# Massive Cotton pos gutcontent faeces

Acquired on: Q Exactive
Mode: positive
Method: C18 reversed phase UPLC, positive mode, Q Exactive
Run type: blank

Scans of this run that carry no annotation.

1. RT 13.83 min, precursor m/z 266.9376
{"msms": [[185.1282, 260], [194.1336, 1000], [202.8953, 61], [203.1388, 888], [212.1441, 110], [220.9059, 74], [226.1548, 76]]}

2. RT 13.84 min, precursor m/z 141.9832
{"msms": [[59.9309, 102], [100.9572, 113], [118.9676, 1000], [141.9834, 162]]}

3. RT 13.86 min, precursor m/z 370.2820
{"msms": [[95.0163, 107], [217.2693, 123], [229.8554, 60], [237.1124, 137], [340.2726, 83], [340.7735, 96], [349.2769, 262], [349.7780, 152], [352.2182, 70], [370.2848, 1000]]}

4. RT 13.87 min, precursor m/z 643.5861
{"msms": [[137.0083, 127], [153.0033, 399], [155.0191, 202], [171.0138, 1000], [194.0299, 64], [224.7684, 49], [304.9088, 48], [391.3056, 348], [619.6182, 56], [643.5867, 317]]}

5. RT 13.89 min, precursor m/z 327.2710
{"msms": [[69.0705, 34], [77.0059, 666], [81.0705, 32], [83.0861, 45], [95.0164, 1000], [95.0859, 32], [97.1016, 43], [118.0321, 130], [309.2607, 71], [327.2711, 805]]}

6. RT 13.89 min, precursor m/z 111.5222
{"msms": [[78.9995, 196], [79.9972, 156], [88.0048, 1000], [89.0024, 590], [97.0101, 110], [98.0075, 51]]}

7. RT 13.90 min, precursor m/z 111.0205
{"msms": [[77.9992, 43], [78.9995, 300], [88.0047, 1000], [97.0099, 55]]}

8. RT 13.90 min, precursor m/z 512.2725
{"msms": [[166.9456, 103], [176.9306, 54], [194.9407, 928], [205.9688, 40], [212.9511, 310], [217.9566, 1000], [219.9846, 53], [234.0006, 52], [235.9674, 146], [258.9827, 103]]}

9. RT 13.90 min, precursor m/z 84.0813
{"msms": [[53.0029, 99], [53.0825, 102], [56.0501, 1000], [84.0812, 147]]}

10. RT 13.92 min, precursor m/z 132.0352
{"msms": [[78.9996, 166], [79.9974, 127], [88.0048, 1000], [89.0025, 780], [97.0101, 140], [98.0077, 88], [100.0143, 71], [111.0207, 55], [115.9643, 150], [117.9596, 90]]}

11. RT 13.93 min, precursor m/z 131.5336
{"msms": [[78.9995, 308], [88.0048, 1000], [91.0091, 32], [97.0101, 122], [100.0144, 51], [111.0205, 68], [115.9643, 130], [116.9720, 37]]}

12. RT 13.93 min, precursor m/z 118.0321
{"msms": [[77.0059, 549], [95.0164, 1000], [95.0495, 36], [112.9671, 31], [118.0321, 221]]}
